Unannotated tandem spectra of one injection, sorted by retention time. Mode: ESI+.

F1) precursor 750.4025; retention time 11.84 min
# tall [over 40%]
709.378,711.372,710.378
# medium [10 to 40%]
184.071,712.381,361.270
# short [up to 10%]
605.552,392.286,747.538,145.100

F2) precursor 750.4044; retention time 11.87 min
# tall [over 40%]
709.379,710.380
# medium [10 to 40%]
711.377,712.377,184.070
# short [up to 10%]
713.384,361.271,605.549,95.080,120.967

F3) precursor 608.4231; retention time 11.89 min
# tall [over 40%]
608.428
# short [up to 10%]
95.076,121.061,263.125,518.453,219.135,547.487,361.230,179.103,421.209

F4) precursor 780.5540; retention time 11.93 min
# tall [over 40%]
184.072,146.979,721.473,780.562,597.483
# medium [10 to 40%]
722.499,723.489,598.487,575.506,599.505

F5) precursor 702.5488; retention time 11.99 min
# tall [over 40%]
184.070
# medium [10 to 40%]
340.299,339.290
# short [up to 10%]
139.106,151.145,299.066,280.288,97.061,700.508,557.409

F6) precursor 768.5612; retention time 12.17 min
# tall [over 40%]
184.071
# medium [10 to 40%]
164.006,766.577,627.527,146.977,707.501
# short [up to 10%]
628.542,710.520,768.552,709.513

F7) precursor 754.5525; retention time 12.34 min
# tall [over 40%]
184.071
# medium [10 to 40%]
697.487,711.390,146.980,361.270,698.475
# short [up to 10%]
573.482,695.454,337.271,362.272

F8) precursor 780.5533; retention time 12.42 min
# tall [over 40%]
184.071,146.977,780.558,721.483,597.481,575.506
# medium [10 to 40%]
598.492,722.479,723.493,164.987

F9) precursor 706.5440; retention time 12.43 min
# tall [over 40%]
184.071
# medium [10 to 40%]
184.154,124.997,349.183
# short [up to 10%]
512.673,562.526,104.105,393.189,495.431,185.074

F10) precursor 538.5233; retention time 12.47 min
# tall [over 40%]
264.267
# medium [10 to 40%]
265.272,282.277,252.267
# short [up to 10%]
176.116,256.260,284.282,313.181,256.298,259.217

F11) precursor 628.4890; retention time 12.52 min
# tall [over 40%]
560.500
# medium [10 to 40%]
561.505
# short [up to 10%]
283.253,562.519,282.136,347.255,223.062,560.766,424.202,292.154

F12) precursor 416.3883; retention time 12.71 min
# tall [over 40%]
416.385
# medium [10 to 40%]
150.087
# short [up to 10%]
359.218,151.091,153.089,251.084,371.237,378.408,275.120,148.110

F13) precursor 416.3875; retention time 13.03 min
# tall [over 40%]
416.386
# medium [10 to 40%]
150.090
# short [up to 10%]
151.094,122.090,81.062,313.204,145.079,347.137,240.147,255.054

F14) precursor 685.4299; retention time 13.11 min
# tall [over 40%]
685.436
# medium [10 to 40%]
317.207
# short [up to 10%]
165.086,609.411,253.087,206.116,181.037,683.365,133.079,219.164

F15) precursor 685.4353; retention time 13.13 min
# tall [over 40%]
685.438
# short [up to 10%]
317.203,665.485,307.271,122.097,609.401,176.082,185.076,101.050,318.203

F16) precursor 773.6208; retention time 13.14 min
# tall [over 40%]
184.070
# medium [10 to 40%]
731.500,164.003
# short [up to 10%]
120.962,633.550,185.072,632.570,732.487,385.270,771.590

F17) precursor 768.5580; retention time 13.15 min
# tall [over 40%]
184.071
# medium [10 to 40%]
164.005,768.549,605.552,146.979,709.506,628.535
# short [up to 10%]
726.514,725.516,627.533

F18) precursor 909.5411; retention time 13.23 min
# tall [over 40%]
283.016,909.545,184.070
# medium [10 to 40%]
247.165,286.986,649.507,907.517,629.557,630.552,628.532

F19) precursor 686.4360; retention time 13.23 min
# tall [over 40%]
686.432
# short [up to 10%]
153.009,184.067,465.228,351.210,263.134,226.950,587.297,498.267,357.104

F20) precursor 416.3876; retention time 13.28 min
# tall [over 40%]
416.387
# medium [10 to 40%]
150.087
# short [up to 10%]
164.101,122.091,163.116,151.110,169.035,170.894,140.994,253.078

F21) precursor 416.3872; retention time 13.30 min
# tall [over 40%]
416.386
# medium [10 to 40%]
150.086,235.908
# short [up to 10%]
137.053,152.098,178.958,230.139,151.095,211.143,164.105

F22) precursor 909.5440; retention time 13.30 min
# tall [over 40%]
283.019,184.071,629.556,909.549
# medium [10 to 40%]
628.536,286.987,631.557,907.531,907.742
# short [up to 10%]
849.662

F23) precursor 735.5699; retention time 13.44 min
# tall [over 40%]
184.070,732.907,733.158,732.654,733.412
# medium [10 to 40%]
735.573,733.651,733.569,185.074,728.891

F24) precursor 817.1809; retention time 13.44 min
# tall [over 40%]
184.069,629.554,631.565
# medium [10 to 40%]
814.677,813.677,633.579,630.612,274.088,815.451,605.556

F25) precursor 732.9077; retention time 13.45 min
# tall [over 40%]
184.071,732.905
# medium [10 to 40%]
339.286,544.831,591.574,544.326
# short [up to 10%]
730.566,722.397,185.073,86.090

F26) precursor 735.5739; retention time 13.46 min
# tall [over 40%]
184.071
# medium [10 to 40%]
733.155,732.918,733.415
# short [up to 10%]
733.654,136.075,728.650,544.320,732.663,728.415

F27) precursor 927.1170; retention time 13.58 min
# tall [over 40%]
923.006,924.022
# medium [10 to 40%]
923.056,922.000,923.499,820.717,841.248,892.756,266.120,234.964

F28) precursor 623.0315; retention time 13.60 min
# tall [over 40%]
623.028,540.010
# medium [10 to 40%]
558.023,477.984,356.957,373.966,353.954,515.301,444.738,541.014

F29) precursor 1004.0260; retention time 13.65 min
# tall [over 40%]
943.991
# medium [10 to 40%]
945.007,666.201
# short [up to 10%]
246.949,433.285,704.348,230.110,743.729,945.993,513.451

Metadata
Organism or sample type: Homo sapiens
Acquired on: maXis
Study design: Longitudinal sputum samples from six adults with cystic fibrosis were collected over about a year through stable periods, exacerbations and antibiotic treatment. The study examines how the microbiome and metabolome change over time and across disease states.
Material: sputum
Extract: ethyl acetate and methanol
Clinical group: cystic fibrosis
Method: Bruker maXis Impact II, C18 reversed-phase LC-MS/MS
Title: Longitudinal CF Sputum Samples
MassIVE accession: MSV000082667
